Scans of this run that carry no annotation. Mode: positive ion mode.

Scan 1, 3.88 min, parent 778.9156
strong (>30%): 298.1387 316.1490 385.1701 403.1810 498.2546 516.2668 585.2850 603.2966 778.9194
medium (5-30%): 288.1558 288.2013 416.2614 477.7707 480.2444 487.2966 499.2578 604.2980 621.3451

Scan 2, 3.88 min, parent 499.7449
strong (>30%): 201.1241
medium (5-30%): 136.0779 147.1140 183.1136 202.1275 229.1168 278.1537 380.1432
weak (<5%): 156.1050 217.0779 270.1780 279.0966 381.1463

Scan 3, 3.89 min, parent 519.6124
strong (>30%): 120.0841 173.1304 175.0738 201.1270 203.0659 227.1022 288.1562 298.1365 416.2636 487.2976
medium (5-30%): 86.1019 136.0777 175.1182 235.1177 270.1459 288.1998 355.1617 385.1702

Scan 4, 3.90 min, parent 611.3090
strong (>30%): 136.0795 173.1301 235.1080 263.1024 376.1847
medium (5-30%): 86.1007 120.0856 129.1064 147.1152 157.1387 159.0946 185.1297 187.1078 199.1813 201.1265 234.1446 242.1469 264.1066

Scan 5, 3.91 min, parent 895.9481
strong (>30%): 380.1456 475.2257 493.2270 895.9518
medium (5-30%): 116.0744 175.1176 215.1356 251.1048 303.1613 381.1490 476.2220 494.2312 649.8395 650.3311 689.3552 802.4272 893.4389 894.4356

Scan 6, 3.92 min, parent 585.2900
strong (>30%): 166.0516
medium (5-30%): 110.0761 120.0846 129.1053 136.0780 138.0577 167.0495 185.0924 201.1213 215.1371 227.1729 229.0948 243.1437 244.1674 249.1542 261.1603 295.1637 585.2953

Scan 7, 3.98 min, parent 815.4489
strong (>30%): 470.2618 517.2460 616.3052 815.4545
medium (5-30%): 187.1084 276.1684 315.1606 389.2451 404.1566 428.2489 471.2588 499.2354 569.3326 570.3295 598.2999 698.4601 812.4095 813.4348

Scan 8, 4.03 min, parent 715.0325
strong (>30%): 120.0855 212.1023 232.1386 263.1375 264.1402 436.2202 438.2716 446.2703 535.2862 547.3157 551.3552 661.3527
medium (5-30%): 86.1021 159.0931 215.1409 277.1145 325.1861 345.2206

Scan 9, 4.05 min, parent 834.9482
strong (>30%): 834.9517
medium (5-30%): 175.1209 199.1839 228.1342 288.2034 342.2005 401.2848 402.2881 471.2418 489.3026 529.3442 542.2814 543.2843 550.2928 670.3390 741.3861 742.3888 832.4329

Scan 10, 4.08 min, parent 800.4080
strong (>30%): 136.0780 203.1032 242.1155 260.1234 270.1800 328.1897 345.2148 346.2144 373.2061 472.2742 489.3092 691.8582 692.3592 798.4142
medium (5-30%): 229.1556 374.2227 490.3099 724.3830

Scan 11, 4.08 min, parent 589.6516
strong (>30%): 200.1394 215.1377 228.1331 263.1389 301.1752 329.1735
medium (5-30%): 86.1010 110.0737 147.1143 183.1138 187.1407 188.0945 199.1828 203.1049 216.1081 227.1748 330.1687 476.2416

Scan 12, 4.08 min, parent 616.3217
strong (>30%): 171.1508 199.1447 314.1734
medium (5-30%): 86.1016 120.0857 157.1378 159.0919 199.1791 201.1240 215.1395 227.1762 229.1189 244.1616 279.1339 315.1778 327.2420 357.1702 431.1906

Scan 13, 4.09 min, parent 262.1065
strong (>30%): 91.0590 128.0662 130.0685 172.0773
medium (5-30%): 103.0578 115.0589 117.0718 129.0700 132.0879 138.0587 144.0835 154.0686 155.0704 156.0829 170.0987 173.0840 174.0903 216.1046

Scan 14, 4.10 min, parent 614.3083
strong (>30%): 157.1378 171.1517 185.1289 199.1465 229.1591 314.1697
medium (5-30%): 120.0836 172.1526 201.1241 213.1601 229.1195 234.1464 235.1086 242.1505 270.1801 327.2365 355.2365 427.2545

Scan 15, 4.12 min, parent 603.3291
strong (>30%): 86.1012 199.1817 227.1750 244.1651 263.1388
medium (5-30%): 129.1098 136.0772 159.0858 200.1792 228.1806 274.1093 277.1565 295.1715 323.1606 341.1700 342.2028 357.2518 460.1743

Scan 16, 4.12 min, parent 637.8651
strong (>30%): 199.1811 227.1754 326.2422
medium (5-30%): 86.1020 136.0789 171.1521 199.1455 200.1858 213.1599 228.1779 312.2296 327.2455 362.2067 397.3176 425.3105 426.3185 489.3048 588.3716

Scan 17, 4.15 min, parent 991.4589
strong (>30%): 520.2471 991.4568
medium (5-30%): 320.1501 389.2102 498.2801 513.1932 534.2513 578.3162 633.3484 661.2524 668.3962 831.4608 832.4671 987.5054 987.5524 988.5088 989.4505 989.5173

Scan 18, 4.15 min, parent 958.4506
strong (>30%): 357.1775 385.1714 403.1757
medium (5-30%): 175.1230 217.0811 223.0785 286.1041 304.1173 358.1776 367.1561 375.1860 385.1357 386.1732 404.1978 465.2004 477.2633 956.4678 958.4562

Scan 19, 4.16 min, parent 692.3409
strong (>30%): 130.0688 147.1147 159.0936
medium (5-30%): 86.1017 160.0975 187.0867 187.1452 201.1284 215.1384 229.1207 235.1192 260.1923 274.1162 330.1663 373.2789 500.7123 504.3211 626.2653

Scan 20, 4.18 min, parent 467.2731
strong (>30%): 156.0795 344.1704
medium (5-30%): 86.1016 110.0740 120.0858 141.1004 147.1160 157.0856 166.0865 214.1266 243.1332 316.1699 343.1686 345.1686 422.3018
weak (<5%): 181.1285 267.1056 465.1974

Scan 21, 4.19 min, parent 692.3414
strong (>30%): 130.0678 147.1155 159.0928
medium (5-30%): 86.1023 130.0910 136.0785 187.0871 187.1440 199.1778 200.1413 215.1376 228.1372 235.1177 260.1960 345.1024 373.2787 497.2357 504.3179

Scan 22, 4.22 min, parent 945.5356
strong (>30%): 605.3280 945.5334
medium (5-30%): 120.0822 173.0963 173.1291 204.0874 215.1379 228.1329 229.1585 339.2001 341.2143 377.1721 438.2721 606.3384 679.4089 718.4077 780.4572 944.0111

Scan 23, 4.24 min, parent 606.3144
strong (>30%): 206.1180 277.1880 440.2525 458.2630
medium (5-30%): 120.0839 129.1061 185.1636 186.1236 201.1244 207.1188 213.1579 236.0916 259.0971 278.1891 293.1839 359.1523 441.2520 459.2658

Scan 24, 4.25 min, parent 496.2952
strong (>30%): 184.0738
medium (5-30%): 86.1026 120.0842 126.0263 201.1227 208.0677 266.1508
weak (<5%): 104.0562 104.1129 129.1064 130.0494 147.1163 166.0902 185.0544 185.0775 244.1355 301.1565 478.2930

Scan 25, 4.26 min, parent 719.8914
strong (>30%): 197.1305 328.2198
medium (5-30%): 136.0771 159.0867 169.1366 171.1154 173.1255 201.1259 215.1349 229.1164 235.1107 263.1391 310.2099 329.2268 342.2021 427.2846 455.2870 595.3795

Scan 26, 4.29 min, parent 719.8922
strong (>30%): 171.1139 286.1404 328.2193 357.1763
medium (5-30%): 120.0863 136.0766 143.1217 197.1325 201.1249 215.1337 227.1763 258.1071 263.1332 284.1824 311.0792 329.2180 371.1955 470.2544

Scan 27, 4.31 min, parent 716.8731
strong (>30%): 143.1214 171.1143 286.1377 357.1730
medium (5-30%): 120.0853 172.1159 226.1197 258.1056 300.1511 328.2206 329.1904 339.1972 343.1965 355.2072 371.1895 375.2353 470.2598 541.3038

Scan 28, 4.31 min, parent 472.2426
strong (>30%): 180.1040
medium (5-30%): 120.0838 124.0795 175.1156 181.1070 183.1474 303.1718 311.1777 345.1449 346.1440 347.1569 469.3135
weak (<5%): 131.0920 168.0689 179.0931 190.0415 198.1316 201.1297

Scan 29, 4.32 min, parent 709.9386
strong (>30%): 214.1182 299.2057 327.2039
medium (5-30%): 86.1002 147.1159 186.1233 201.1206 213.1594 215.1211 227.1755 244.1676 263.1400 264.1307 268.1669 328.2075 357.2545 470.3332 546.8358

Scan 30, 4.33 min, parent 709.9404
strong (>30%): 214.1184 244.1652 299.2041 327.2005
medium (5-30%): 171.1147 185.1654 205.1044 227.1758 229.1502 263.1369 278.1510 300.2126 328.2069 539.2471 546.8452 553.2614 707.3968 708.3707

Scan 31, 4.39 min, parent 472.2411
strong (>30%): 180.1037
medium (5-30%): 110.0757 120.0820 124.0831 138.0929 157.1042 181.1090 185.0945 186.1281 195.0738 285.1340 300.1513 303.1752 345.1346 347.1601
weak (<5%): 126.0761 203.1012 281.1826

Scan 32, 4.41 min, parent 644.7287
strong (>30%): 147.1159 157.1338 201.1244 212.1017 244.1663 296.1977 325.1820 357.2477 640.4421 641.4417
medium (5-30%): 86.1015 173.1293 245.1681 297.1940 385.2441 413.2195 546.8457 627.3546

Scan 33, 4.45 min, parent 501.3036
strong (>30%): 217.1699 245.1651 273.1574
medium (5-30%): 98.1013 116.0746 120.0859 126.0246 132.0826 134.0973 200.1413 228.0529 246.1668 274.1640
weak (<5%): 86.1014 123.0804 189.1049 218.1671 229.1554

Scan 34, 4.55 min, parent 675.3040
strong (>30%): 180.1029 383.1248
medium (5-30%): 120.0858 155.0858 159.0949 171.1159 181.1058 183.1519 187.1038 227.1054 229.1189 286.1398 303.1653 305.1866 357.2482 384.1295 470.2619
weak (<5%): 227.0619

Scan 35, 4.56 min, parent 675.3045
strong (>30%): 180.1024 383.1247
medium (5-30%): 86.1002 120.0839 136.0807 147.1175 159.0938 181.1064 201.1244 300.1577 384.1261 385.1230 412.1808 470.2633 471.2640
weak (<5%): 129.1081 214.1564 215.1363

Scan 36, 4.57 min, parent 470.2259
strong (>30%): 345.1424
medium (5-30%): 105.0741 110.0746 164.0741 165.0963 166.0948 185.1310 207.1412 223.0982 259.1053 261.1274 275.1108 278.2174 284.1253 323.2411 327.1342 346.1468
weak (<5%): 253.2072

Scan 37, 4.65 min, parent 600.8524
strong (>30%): 244.0932 311.1690 329.1805 357.1763 547.3232
medium (5-30%): 141.0700 143.1213 159.0776 187.0731 242.1481 278.1519 286.1387 339.1688 391.2347 400.2187 410.1980 428.2122 541.3007

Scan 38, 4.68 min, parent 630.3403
strong (>30%): 185.1653 213.1608
medium (5-30%): 86.1006 110.0738 120.0840 183.1463 186.1704 218.1538 235.1140 267.1122 279.1335 328.1821 343.1944 392.1424 444.2543 529.2083 546.3199 628.3160

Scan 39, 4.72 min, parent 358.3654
strong (>30%): 202.2179 358.3660
medium (5-30%): 184.2070 200.1994
weak (<5%): 97.1057 105.0769 107.0895 117.0758 119.0924 121.1058 131.0859 147.1228 169.1034 185.2062 193.1012 200.1499 203.2209 209.1329

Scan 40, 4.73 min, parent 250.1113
strong (>30%): 134.0487 182.0517
medium (5-30%): 80.0331 107.0356 140.0316 150.0017 152.0549 165.0243 167.0254 183.0517
weak (<5%): 94.0477 135.0465 135.0853 151.0103 166.0263 170.0048 177.1008 194.0477

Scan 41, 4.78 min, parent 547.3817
strong (>30%): 547.3839
medium (5-30%): 144.1020 175.1202 180.1012 309.2570 355.2584 511.3023 545.3571
weak (<5%): 86.0969 115.0892 131.0881 158.0841 174.1282 227.1082 261.1567 366.1794 529.3904 530.3646

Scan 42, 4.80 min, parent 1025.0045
strong (>30%): 442.2749 535.2833 553.2988
medium (5-30%): 232.1420 256.1269 436.2194 437.2266 443.2817 454.2322 536.2859 554.3024 571.3337 700.3620 701.3628 801.3723 802.3676 872.4072 973.4611

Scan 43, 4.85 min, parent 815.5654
strong (>30%): 373.2726
medium (5-30%): 353.2454 355.2617 356.2635 371.2568 374.2750 389.2683
weak (<5%): 247.1718 391.2862 407.2786

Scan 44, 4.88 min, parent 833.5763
strong (>30%): 353.2435 371.2584 373.2712 389.2666
medium (5-30%): 120.0846 175.1169 263.1429 354.2480 355.2600 369.2412 372.2587 374.2762 387.2445 390.2698 391.2846 407.2782 427.2400 429.2631

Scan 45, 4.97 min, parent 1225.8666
strong (>30%): 355.2615 373.2720 391.2823 817.5809
medium (5-30%): 356.2646 374.2752 392.2857 409.2930 818.5842 819.5890
weak (<5%): 375.2795 410.2957

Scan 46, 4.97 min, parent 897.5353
strong (>30%): 355.2613 373.2717
medium (5-30%): 356.2643 357.2719 374.2747 375.2785 391.2797
weak (<5%): 337.2500 371.2538

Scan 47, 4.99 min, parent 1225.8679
strong (>30%): 817.5801 818.5833
medium (5-30%): 355.2609 373.2711 374.2752 391.2816 392.2857 409.2928 819.5869

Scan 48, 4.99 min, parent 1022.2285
strong (>30%): 355.2615 373.2712 391.2834 817.5808
medium (5-30%): 356.2649 374.2748 392.2850 409.2930 410.2966 818.5825 819.5922
weak (<5%): 375.2785 407.2747

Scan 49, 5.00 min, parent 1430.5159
strong (>30%): 817.5801 818.5836
medium (5-30%): 373.2714 391.2829 819.5867 1225.8730 1226.8687
weak (<5%): 374.2734 409.2924 815.5651 820.5904

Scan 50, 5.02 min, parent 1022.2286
strong (>30%): 373.2719 391.2842 817.5854
medium (5-30%): 355.2596 356.2685 374.2771 392.2883 395.2947 409.3010 410.2863 490.2872 512.2769 609.3095 611.3257 613.2840 818.5895 819.5864
weak (<5%): 305.1416

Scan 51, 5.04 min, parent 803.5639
strong (>30%): 341.2459 359.2562
medium (5-30%): 295.2276 323.2347 342.2513 355.2606 356.2688 360.2594 373.2702 374.2791 377.2726 378.2719 395.2860
weak (<5%): 305.2250 359.1872 361.2567 396.2944 512.2630

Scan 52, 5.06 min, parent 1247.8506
strong (>30%): 429.2594 431.2741
medium (5-30%): 373.2721 426.3122 430.2618 432.2794 447.2703 835.5221 837.5470 838.5441 839.5692 840.5578
weak (<5%): 374.2747 391.2849 428.3285 433.2943 836.5364 841.5582

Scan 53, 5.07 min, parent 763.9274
strong (>30%): 355.2439 356.2440
medium (5-30%): 229.1204 231.1808 300.1573 325.1939 353.2371 356.1864 359.1872 361.2123 373.2742 389.2723 413.2386 414.2369 472.2800 526.3176 587.2999 639.4009

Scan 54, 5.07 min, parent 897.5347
strong (>30%): 355.2620 373.2740
medium (5-30%): 120.0843 131.0859 229.1543 337.2538 353.2458 354.2492 356.2656 371.2509 372.2567 374.2746 389.2670 391.2817 458.2173 489.3195 490.3188 492.3294

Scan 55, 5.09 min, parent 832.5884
strong (>30%): 353.2460 371.2555 373.2709 389.2659 424.3031
medium (5-30%): 271.1697 335.2357 354.2482 355.2596 372.2588 390.2707 391.2799 407.2770 408.2817 425.3068 426.3079 429.2598 447.2698

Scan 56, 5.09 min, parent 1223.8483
strong (>30%): 373.2718 389.2650 407.2787
medium (5-30%): 353.2473 354.2475 355.2598 371.2542 374.2751 379.2981 390.2706 391.2779 392.2831 408.2806 813.5493 814.5459 815.5621 816.5677 817.5809

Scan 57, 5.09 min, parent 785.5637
strong (>30%): 361.2830 379.2929
medium (5-30%): 362.2864 380.2970
weak (<5%): 344.2561

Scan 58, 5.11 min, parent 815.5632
strong (>30%): 353.2453 355.2610 371.2583 373.2724 389.2660
medium (5-30%): 245.1522 271.1692 335.2355 337.2516 354.2493 356.2661 372.2604 374.2756 379.2929 390.2669 391.2806 407.2783 408.2835

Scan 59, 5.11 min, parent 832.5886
strong (>30%): 353.2458 355.2633 371.2557 373.2676 389.2675 407.2751 424.3051 429.2599
medium (5-30%): 335.2357 354.2480 372.2633 379.2922 390.2744 391.2826 408.2809 425.3043 427.2441 430.2591

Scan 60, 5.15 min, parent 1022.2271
strong (>30%): 373.2722 391.2822 817.5806 818.5854
medium (5-30%): 355.2612 374.2758 392.2860 819.5864
weak (<5%): 393.2897

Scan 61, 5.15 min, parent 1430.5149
strong (>30%): 817.5813 818.5851
medium (5-30%): 391.2830 819.5883
weak (<5%): 820.5912

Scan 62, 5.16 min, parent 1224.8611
strong (>30%): 817.5812 818.5847
medium (5-30%): 373.2725 391.2825 392.2856 819.5864

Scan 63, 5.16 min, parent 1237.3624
strong (>30%): 391.2841 426.3185 817.5800 818.5840 839.5662 840.5650
medium (5-30%): 355.2657 373.2722 374.2735 392.2841 427.3273 428.3205 431.2734 815.5711 816.5647 819.5856 834.6098 841.5800

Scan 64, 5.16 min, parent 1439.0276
strong (>30%): 426.3181 817.5804 818.5845 839.5636
medium (5-30%): 373.2732 391.2827 427.3235 819.5886 834.6057 835.6091 840.5706
weak (<5%): 392.2856 424.3078 431.2729 815.5702 820.5964 839.4926 1225.8823

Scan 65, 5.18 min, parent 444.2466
strong (>30%): 138.0945 251.1743
medium (5-30%): 122.0645 137.1326 139.0958 140.1089 201.1273 207.1507 235.1433 444.2499
weak (<5%): 107.0893 131.0825 150.1288 163.1577 185.1361 208.1488 252.1797 297.0927

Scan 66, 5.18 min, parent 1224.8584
strong (>30%): 391.2826 817.5809 818.5840
medium (5-30%): 373.2717 374.2747 392.2871 819.5864
weak (<5%): 355.2615 815.5652 820.5944

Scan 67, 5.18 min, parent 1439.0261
strong (>30%): 426.3203 817.5845 818.5889 839.5629
medium (5-30%): 355.2654 373.2681 391.2817 427.3155 431.2753 819.5951 820.5978 834.6098 835.6091 840.5689
weak (<5%): 392.2855 836.6064 841.5832

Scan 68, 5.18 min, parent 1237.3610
strong (>30%): 391.2817 426.3183 817.5746 818.5837 839.5646
medium (5-30%): 355.2579 373.2731 374.2737 392.2870 424.3052 427.3277 429.3300 431.2822 432.2830 817.4889 819.5846 840.5656 841.5566

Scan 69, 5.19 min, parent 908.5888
strong (>30%): 464.2812 465.2850
medium (5-30%): 466.2836 482.2907 483.2964 500.3029 501.3065
weak (<5%): 339.2666

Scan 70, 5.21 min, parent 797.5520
strong (>30%): 353.2505 355.2613 371.2571 373.2724
medium (5-30%): 159.1204 189.1138 207.1361 335.2394 337.2488 344.2620 354.2499 356.2596 369.2260 371.1900 372.2574 389.2040 391.2847 392.2845

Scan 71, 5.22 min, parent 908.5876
strong (>30%): 464.2810
medium (5-30%): 465.2877 466.2811 482.2924 483.2960 500.3021 501.3077 502.2952
weak (<5%): 484.2984

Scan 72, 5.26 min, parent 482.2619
strong (>30%): 158.0985 176.1080 188.1442 289.1912
medium (5-30%): 86.1011 119.0777 120.0843 132.0835 145.1008 161.1371 169.1366 177.1056 188.0691 189.1485 209.1367 245.1653 317.2234 335.2357

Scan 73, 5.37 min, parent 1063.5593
strong (>30%): 655.2751 656.2808
medium (5-30%): 657.2891
weak (<5%): 228.1294 354.1758 355.2675 373.2697 381.3083

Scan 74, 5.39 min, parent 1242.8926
strong (>30%): 426.3199 431.2745 817.5820 818.5851 834.6080
medium (5-30%): 355.2619 373.2748 424.3038 427.3223 428.3262 429.2603 430.2652 432.2775 819.5876 835.6104 837.5461 838.5552 839.5587

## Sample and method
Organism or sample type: Mus musculus
Instrument: maXis 4G
Material: caecum
Treatment: taurocholic acid gavage
Extract: methanol-water (7:3)
Dataset: Bile acids gavage experiment
Keywords: bile acids, mice
MassIVE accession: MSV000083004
